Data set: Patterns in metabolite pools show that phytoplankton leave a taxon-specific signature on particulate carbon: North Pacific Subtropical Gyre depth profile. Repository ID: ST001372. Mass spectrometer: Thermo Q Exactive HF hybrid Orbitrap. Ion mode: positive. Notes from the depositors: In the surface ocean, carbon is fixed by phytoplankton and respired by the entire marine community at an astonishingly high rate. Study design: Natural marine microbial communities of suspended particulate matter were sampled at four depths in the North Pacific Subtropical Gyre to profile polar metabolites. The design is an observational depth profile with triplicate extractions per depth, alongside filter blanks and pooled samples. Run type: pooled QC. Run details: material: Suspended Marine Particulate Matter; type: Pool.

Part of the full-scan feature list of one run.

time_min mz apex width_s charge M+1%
0.11 229.130 1.8e4 4 - -
0.11 156.150 1.8e4 4 - -
0.11 100.051 9.4e4 19 - -
0.11 99.045 7.7e4 21 - -
0.11 96.056 5.7e4 31 - -
0.11 151.938 3.8e4 17 - -
0.11 209.104 2.5e4 16 - -
0.11 193.145 2.2e4 5 - -
0.11 198.088 1.8e4 2 - -
0.12 125.071 1.9e5 31 - -
0.12 168.113 1.1e5 29 - -
0.12 153.077 6.2e4 24 - -
0.12 209.140 2.0e4 6 - -
0.12 139.050 1.9e4 6 - -
0.12 115.051 1.6e5 30 - -
0.12 182.093 4.4e4 29 - -
0.12 137.108 3.9e4 29 - -
0.12 130.050 3.8e4 29 - -
0.12 225.098 2.8e4 11 - -
0.12 184.072 2.5e4 18 - -
0.13 120.024 4.1e4 6 - -
0.14 112.040 3.8e4 29 - -
0.14 171.102 2.4e4 3 - -
0.14 100.040 2.3e5 30 - -
0.14 97.065 2.0e5 15 - -
0.14 123.044 3.7e4 30 - -
0.14 131.118 2.3e4 28 - -
0.15 133.065 4.4e4 12 - -
0.15 446.120 2.5e4 9 - -
0.15 201.135 2.3e4 5 - -
0.15 139.039 2.0e4 15 - -
0.15 128.118 3.1e5 5 - -
0.15 103.095 3.8e4 15 - -
0.15 238.130 3.7e4 29 - -
0.15 197.140 1.9e4 3 - -
0.15 141.047 1.9e4 2 - -
0.15 227.114 1.8e4 10 - -
0.16 129.091 1.7e5 13 - -
0.16 157.061 2.5e4 28 - -
0.17 127.112 1.4e5 19 - -
0.17 127.076 1.0e5 20 - -
0.17 137.060 6.3e4 29 - -
0.17 108.045 4.1e4 14 - -
0.17 115.076 2.0e5 13 - -
0.17 143.107 1.8e5 15 - -
0.17 125.060 5.8e4 23 - -
0.17 133.101 5.1e4 27 - -
0.17 142.159 4.1e4 13 - -
0.17 215.164 2.3e4 20 - -
0.18 113.097 1.5e5 14 - -
0.18 111.045 5.7e4 30 - -
0.18 135.044 4.6e4 14 - -
0.18 138.017 2.0e4 6 - -
0.18 165.046 2.0e4 3 - -
0.18 113.060 1.4e5 23 - -
0.18 157.123 1.1e5 21 - -
0.18 109.065 5.2e4 23 - -
0.18 94.006 4.3e4 11 - -
0.18 189.087 1.7e4 5 - -
0.19 125.096 1.9e5 17 - -
0.19 111.081 1.6e5 15 - -
0.19 101.060 1.5e5 15 - -
0.19 93.022 1.2e5 11 - -
0.19 164.136 6.2e4 27 - -
0.19 95.019 4.6e4 11 - -
0.19 122.060 3.8e4 20 - -
0.19 183.081 3.3e4 18 - -
0.19 137.025 3.3e4 12 - -
0.19 169.141 3.3e4 16 - -
0.19 190.119 3.1e4 29 - -
0.19 147.080 2.6e4 6 - -
0.19 92.058 2.6e4 11 - -
0.19 235.206 1.9e4 4 - -
0.19 99.081 1.9e5 14 - -
0.19 128.107 1.5e5 30 - -
0.19 216.096 1.3e5 16 - -
0.19 136.062 8.8e4 2 - -
0.19 142.123 4.3e4 30 - -
0.19 160.971 3.6e4 12 - -
0.19 136.076 2.4e4 28 - -
0.19 145.122 2.0e4 11 - -
0.19 138.055 1.9e4 5 - -
0.19 139.963 1.9e4 4 - -
0.19 156.966 1.8e4 2 - -
0.20 100.113 9.7e4 29 - -
0.20 93.070 6.2e4 17 - -
0.20 183.175 2.5e4 27 - -
0.20 207.174 2.2e4 14 - -
0.20 161.082 2.0e4 3 - -
0.21 95.086 1.9e5 23 - -
0.21 139.112 1.3e5 19 - -
0.21 121.102 5.2e4 27 - -
0.21 141.128 4.6e4 23 - -
0.21 183.138 2.8e4 25 - -
0.21 97.102 2.5e4 19 - -
0.21 107.086 1.1e5 22 - -
0.21 184.076 8.7e4 22 - -
0.21 153.128 7.8e4 27 - -
0.21 153.091 7.4e4 27 - -
0.21 193.159 3.3e4 26 - -
